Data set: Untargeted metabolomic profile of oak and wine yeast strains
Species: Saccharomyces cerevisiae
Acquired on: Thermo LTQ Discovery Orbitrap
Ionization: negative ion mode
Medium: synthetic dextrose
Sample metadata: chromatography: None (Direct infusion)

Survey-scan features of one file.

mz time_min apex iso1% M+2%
655.446 0.15 4.1e5 - -
89.025 0.15 3.9e5 - -
368.807 0.15 3.3e5 - -
216.909 0.15 2.8e5 - -
196.923 0.15 2.2e5 - -
91.040 0.15 1.8e5 - -
78.959 0.15 1.4e5 - -
102.056 0.15 1.3e5 - -
234.878 0.15 1.2e5 - -
504.729 0.15 9.7e4 - -
87.009 0.15 8.4e4 - -
72.863 0.15 6.3e4 - -
340.213 0.15 6.1e4 - -
97.960 0.15 5.8e4 - -
163.941 0.15 5.5e4 - -
81.953 0.15 5.4e4 - -
215.033 0.15 4.7e4 - -
116.072 0.15 4.1e4 - -
288.181 0.15 3.8e4 - -
332.847 0.15 3.7e4 - -
143.046 0.15 3.6e4 - -
233.883 0.15 3.5e4 - -
656.177 0.15 3.3e4 - -
218.905 0.15 3.2e4 - -
180.060 0.15 2.7e4 - -
655.758 0.16 2.7e5 - -
234.883 0.16 1.0e5 - -
72.878 0.16 6.5e4 - -
98.965 0.16 6.4e4 - -
163.977 0.16 6.4e4 - -
72.867 0.16 6.4e4 - -
163.973 0.16 5.9e4 - -
72.887 0.16 4.4e4 - -
72.883 0.16 4.4e4 - -
72.880 0.16 4.3e4 - -
72.861 0.16 4.3e4 - -
195.927 0.16 4.2e4 - -
72.861 0.16 4.1e4 - -
164.007 0.16 3.7e4 - -
163.838 0.17 7.6e4 - -
370.804 0.17 7.1e4 - -
163.990 0.17 6.0e4 - -
75.009 0.17 3.3e4 - -
196.386 0.17 2.6e4 - -
96.960 0.18 1.1e7 - -
655.184 0.18 4.0e5 - -
163.787 0.18 9.0e4 - -
254.958 0.18 8.9e4 - -
163.781 0.18 8.1e4 - -
72.780 0.18 6.1e4 - -
72.804 0.18 5.2e4 - -
699.713 0.18 4.7e4 - -
356.992 0.18 4.4e4 - -
326.564 0.18 1.8e5 - -
59.014 0.18 1.4e5 - -
163.858 0.18 7.6e4 - -
265.148 0.18 6.8e4 - -
163.831 0.18 6.7e4 - -
72.817 0.18 6.1e4 - -
163.819 0.18 5.6e4 - -
72.796 0.18 5.3e4 - -
72.789 0.18 4.8e4 - -
655.331 0.19 3.7e5 - -
655.080 0.19 2.8e5 - -
404.044 0.19 9.7e4 - -
163.770 0.19 6.5e4 - -
281.969 0.19 5.7e4 - -
280.985 0.19 5.4e4 - -
216.919 0.19 4.1e4 - -
72.794 0.19 3.7e4 - -
163.730 0.19 3.3e4 - -
72.773 0.19 3.2e4 - -
297.244 0.19 3.0e4 - -
386.255 0.19 2.9e4 - -
194.937 0.20 5.7e5 - -
326.576 0.20 1.8e5 - -
654.868 0.20 9.6e4 - -
206.937 0.20 9.0e4 - -
163.802 0.20 8.0e4 - -
163.776 0.20 7.6e4 - -
163.737 0.20 6.4e4 - -
163.746 0.20 6.3e4 - -
72.782 0.20 5.6e4 - -
72.788 0.20 5.5e4 - -
343.232 0.20 5.2e4 - -
775.463 0.20 4.6e4 - -
229.012 0.20 4.4e4 - -
654.689 0.20 4.3e4 - -
73.030 0.20 3.6e4 - -
163.759 0.20 3.6e4 - -
72.766 0.20 3.2e4 - -
72.770 0.20 3.0e4 - -
330.869 0.20 2.9e4 - -
277.023 0.21 5.3e5 9 -
655.166 0.21 4.3e5 - -
232.893 0.21 3.0e5 - -
71.014 0.21 2.0e5 - -
450.902 0.21 1.4e5 - -
163.806 0.21 9.1e4 - -
679.536 0.21 6.7e4 - -
406.763 0.21 6.6e4 - -
397.075 0.21 4.7e4 - -
130.088 0.21 4.4e4 - -
157.124 0.21 3.9e4 - -
88.041 0.21 3.8e4 - -
147.049 0.21 3.3e4 - -
145.062 0.22 4.0e5 - -
655.627 0.22 3.0e5 - -
314.979 0.22 2.0e5 - -
495.042 0.22 1.8e5 - -
655.978 0.22 1.7e5 - -
272.055 0.22 1.3e5 - -
163.884 0.22 7.0e4 - -
656.015 0.22 5.7e4 - -
310.012 0.22 5.2e4 - -
319.925 0.22 4.5e4 - -
244.893 0.22 4.3e4 - -
285.207 0.22 4.2e4 - -
326.589 0.22 2.0e5 - -
338.988 0.22 1.4e5 - -
132.030 0.22 1.2e5 - -
184.002 0.22 7.9e4 - -
163.822 0.22 6.6e4 - -
72.816 0.22 6.0e4 - -
354.151 0.22 5.0e4 - -
308.795 0.22 4.3e4 - -
289.033 0.22 3.0e4 - -
87.326 0.22 2.9e4 - -
199.001 0.22 2.6e4 - -
655.889 0.23 3.9e5 - -
174.088 0.23 1.5e5 - -
270.839 0.23 1.2e5 - -
224.948 0.23 1.2e5 - -
232.902 0.23 4.3e4 - -
337.054 0.23 2.8e4 - -
146.046 0.24 4.4e5 - -
277.033 0.24 3.2e5 - -
168.991 0.24 1.3e5 - -
143.035 0.24 1.1e5 - -
163.862 0.24 8.9e4 - -
72.848 0.24 6.9e4 - -
330.192 0.24 5.4e4 - -
188.056 0.24 2.9e4 - -
655.671 0.25 2.0e5 - -
156.991 0.25 9.8e4 - -
163.881 0.25 6.2e4 - -
326.109 0.25 4.8e4 - -
72.882 0.25 4.4e4 - -
655.576 0.26 5.3e5 - -
326.581 0.26 1.9e5 - -
134.916 0.26 1.7e5 - -
352.935 0.26 8.5e4 - -
163.929 0.26 5.9e4 - -
183.018 0.26 4.6e4 - -
485.920 0.26 4.4e4 - -
115.040 0.26 3.9e4 - -
236.056 0.26 2.7e4 - -
655.691 0.26 3.4e5 - -
655.834 0.26 3.2e5 - -
359.119 0.26 2.8e5 15 -
72.843 0.26 8.8e4 - -
326.608 0.26 8.3e4 - -
163.937 0.26 6.2e4 - -
72.852 0.26 5.4e4 - -
163.989 0.26 5.3e4 - -
163.994 0.26 4.9e4 - -
127.052 0.26 3.3e4 - -
179.056 0.27 5.1e5 8 -
655.635 0.27 4.3e5 - -
325.125 0.27 1.3e5 - -
217.012 0.27 9.6e4 - -
163.874 0.27 9.1e4 - -
163.902 0.27 8.9e4 - -
72.851 0.27 6.8e4 - -
314.988 0.27 6.8e4 - -
72.854 0.27 5.5e4 - -
83.014 0.27 3.9e4 - -
261.002 0.27 3.3e4 - -
72.879 0.27 3.3e4 - -
655.991 0.28 3.9e5 - -
163.999 0.28 9.0e4 - -
194.947 0.28 7.4e4 - -
72.890 0.28 7.3e4 - -
72.862 0.28 5.7e4 - -
367.105 0.29 2.0e5 - -
131.083 0.29 1.4e5 - -
163.906 0.29 1.1e5 - -
163.917 0.29 8.9e4 - -
655.064 0.29 8.8e4 - -
72.850 0.29 7.8e4 - -
131.035 0.29 6.1e4 - -
270.849 0.29 5.8e4 - -
234.872 0.29 3.8e4 - -
163.803 0.29 3.4e4 - -
72.833 0.30 7.9e4 - -
163.866 0.30 7.2e4 - -
72.840 0.30 6.0e4 - -
376.944 0.30 5.8e4 - -
163.826 0.30 5.2e4 - -
232.929 0.30 4.9e4 - -
656.211 0.30 4.1e4 - -
115.077 0.30 3.4e4 - -
195.722 0.30 2.8e4 - -
154.062 0.30 2.8e4 - -
656.115 0.30 2.4e5 - -
326.558 0.30 2.0e5 - -
656.166 0.30 1.5e5 - -
158.970 0.30 8.0e4 - -
72.848 0.31 8.5e4 - -
163.842 0.31 8.0e4 - -
173.104 0.31 6.7e4 - -
272.828 0.31 5.5e4 - -
190.882 0.31 4.8e4 - -
655.449 0.32 2.6e5 - -
326.572 0.32 1.5e5 - -
72.839 0.32 7.5e4 - -
72.827 0.32 6.0e4 - -
655.564 0.33 3.3e5 - -
326.581 0.33 2.0e5 - -
163.877 0.33 9.6e4 - -
72.843 0.33 7.5e4 - -
72.830 0.33 4.9e4 - -
211.060 0.33 4.2e4 - -
72.834 0.34 5.9e4 - -
72.820 0.34 5.5e4 - -
73.030 0.34 3.6e4 - -
72.797 0.34 3.4e4 - -
72.793 0.34 2.9e4 - -
655.665 0.35 4.9e5 - -
655.619 0.35 4.7e5 - -
655.315 0.35 2.0e5 - -
163.911 0.35 8.2e4 - -
366.109 0.35 5.3e4 - -
485.911 0.35 5.1e4 - -
195.707 0.35 3.7e4 - -
163.854 0.35 5.0e4 - -
163.934 0.36 7.2e4 - -
655.747 0.37 5.0e5 - -
326.552 0.37 1.9e5 - -
115.017 0.37 1.5e5 - -
72.866 0.37 8.4e4 - -
163.979 0.37 7.4e4 - -
72.854 0.37 7.0e4 - -
699.714 0.37 4.6e4 - -
164.024 0.37 4.0e4 - -
656.449 0.37 3.8e4 - -
292.827 0.37 3.7e4 - -
72.902 0.37 3.1e4 - -
655.712 0.38 3.9e5 - -
157.064 0.38 1.7e5 - -
159.007 0.38 1.5e5 - -
163.949 0.38 1.0e5 - -
72.868 0.38 9.1e4 - -
336.817 0.38 7.8e4 - -
72.857 0.38 7.1e4 - -
163.945 0.38 6.4e4 - -
163.965 0.38 5.6e4 - -
272.837 0.38 5.2e4 - -
72.891 0.38 3.9e4 - -
321.193 0.38 3.0e4 - -
655.792 0.39 2.9e5 - -
163.931 0.39 9.3e4 - -
163.994 0.39 8.5e4 - -
163.922 0.39 7.5e4 - -
656.288 0.39 7.2e4 - -
163.969 0.39 7.1e4 - -
164.011 0.39 6.6e4 - -
164.026 0.39 6.4e4 - -
164.020 0.39 5.2e4 - -
72.887 0.39 5.1e4 - -
72.895 0.39 4.8e4 - -
72.874 0.39 4.6e4 - -
72.906 0.39 2.9e4 - -
72.898 0.39 2.8e4 - -
655.964 0.39 4.3e5 - -
655.873 0.39 3.9e5 - -
656.139 0.39 1.4e5 - -
163.990 0.39 1.2e5 - -
656.264 0.39 8.2e4 - -
72.885 0.39 7.6e4 - -
163.998 0.39 5.6e4 - -
655.897 0.40 5.1e5 - -
236.861 0.40 3.1e5 - -
656.062 0.40 2.4e5 - -
163.954 0.40 1.1e5 - -
163.958 0.40 9.6e4 - -
72.871 0.40 8.5e4 - -
196.962 0.40 7.9e4 - -
238.859 0.40 6.8e4 - -
116.960 0.40 6.0e4 - -
679.542 0.40 5.1e4 - -
182.932 0.40 3.9e4 - -
198.905 0.41 1.4e5 - -
220.887 0.41 1.3e5 - -
160.949 0.41 8.5e4 - -
154.916 0.41 6.5e4 - -
180.989 0.41 4.5e4 - -
216.124 0.41 4.0e4 - -
655.527 0.42 4.3e5 - -
99.009 0.42 5.4e4 - -
211.060 0.42 3.2e4 - -
655.495 0.43 4.2e5 - -
326.560 0.43 2.1e5 - -
655.303 0.43 1.7e5 - -
72.847 0.43 8.6e4 - -
72.858 0.43 8.5e4 - -
163.902 0.43 7.1e4 - -
655.341 0.43 3.1e5 - -
655.225 0.43 3.0e5 - -
655.383 0.43 2.7e5 - -
655.257 0.43 1.9e5 149 -
163.851 0.43 1.2e5 - -
72.826 0.43 8.8e4 - -
72.825 0.43 7.7e4 - -
163.832 0.43 6.4e4 - -
141.090 0.43 5.1e4 - -
320.843 0.43 3.8e4 - -
72.807 0.43 3.2e4 - -
163.938 0.44 9.3e4 - -
163.845 0.44 4.3e4 - -
94.981 0.44 3.2e4 - -
419.522 0.44 3.1e4 - -
655.698 0.45 4.3e5 - -
163.926 0.45 1.1e5 - -
72.843 0.45 7.1e4 - -
72.864 0.45 7.1e4 - -
656.007 0.46 3.2e5 - -
163.973 0.46 8.9e4 - -
72.881 0.46 8.3e4 - -
195.718 0.46 5.1e4 - -
196.435 0.46 3.6e4 - -
236.056 0.46 3.6e4 - -
163.985 0.47 7.7e4 - -
163.968 0.47 7.2e4 - -
679.527 0.47 5.0e4 - -
321.186 0.47 2.4e4 - -
656.123 0.47 1.9e5 - -
655.326 0.48 1.6e5 - -
326.537 0.49 2.0e5 - -
656.240 0.49 1.4e5 - -
164.031 0.49 8.8e4 - -
72.902 0.49 7.1e4 - -
164.041 0.49 6.7e4 - -
164.023 0.49 6.7e4 - -
164.010 0.49 6.1e4 - -
785.927 0.49 4.8e4 - -
485.916 0.49 4.2e4 - -
655.795 0.50 3.4e5 - -
163.963 0.50 9.2e4 - -
195.715 0.50 5.9e4 - -
293.179 0.50 4.7e4 - -
655.679 0.51 3.3e5 - -
97.030 0.51 2.9e4 - -
72.893 0.51 6.2e4 - -
655.960 0.52 5.7e5 - -
164.003 0.52 9.7e4 - -
163.981 0.52 5.8e4 - -
655.874 0.53 4.3e5 - -
655.582 0.53 2.1e5 34 -
163.959 0.53 7.5e4 - -
679.558 0.53 5.5e4 - -
182.931 0.53 3.9e4 - -
308.198 0.53 3.6e4 - -
337.205 0.53 3.2e4 - -
164.059 0.54 7.1e4 - -
72.916 0.54 5.0e4 - -
72.918 0.54 5.0e4 - -
72.905 0.54 4.8e4 - -
83.014 0.54 3.4e4 - -
72.931 0.54 3.1e4 - -
356.992 0.54 3.0e4 - -
338.989 0.54 2.7e4 - -
656.036 0.55 3.0e5 - -
164.050 0.55 9.1e4 - -
655.309 0.55 7.0e4 - -
656.161 0.55 3.7e5 - -
655.975 0.55 3.3e5 - -
656.241 0.55 2.7e5 - -
656.371 0.55 1.7e5 - -
656.443 0.55 1.2e5 - -
164.055 0.55 9.0e4 - -
164.013 0.55 7.5e4 - -
72.889 0.55 6.6e4 - -
656.726 0.55 5.0e4 - -
72.913 0.55 5.0e4 - -
164.105 0.55 3.8e4 - -
72.923 0.55 3.5e4 - -
195.707 0.55 3.4e4 - -
656.114 0.56 2.7e5 - -
656.534 0.56 7.9e4 - -
72.922 0.56 6.1e4 - -
164.070 0.56 5.3e4 - -
163.999 0.56 4.8e4 - -
72.940 0.56 3.0e4 - -
163.973 0.57 1.2e5 - -
72.887 0.57 6.1e4 - -
655.883 0.58 4.0e5 - -
326.561 0.58 2.1e5 - -
72.846 0.58 6.3e4 - -
81.640 0.58 2.9e4 - -
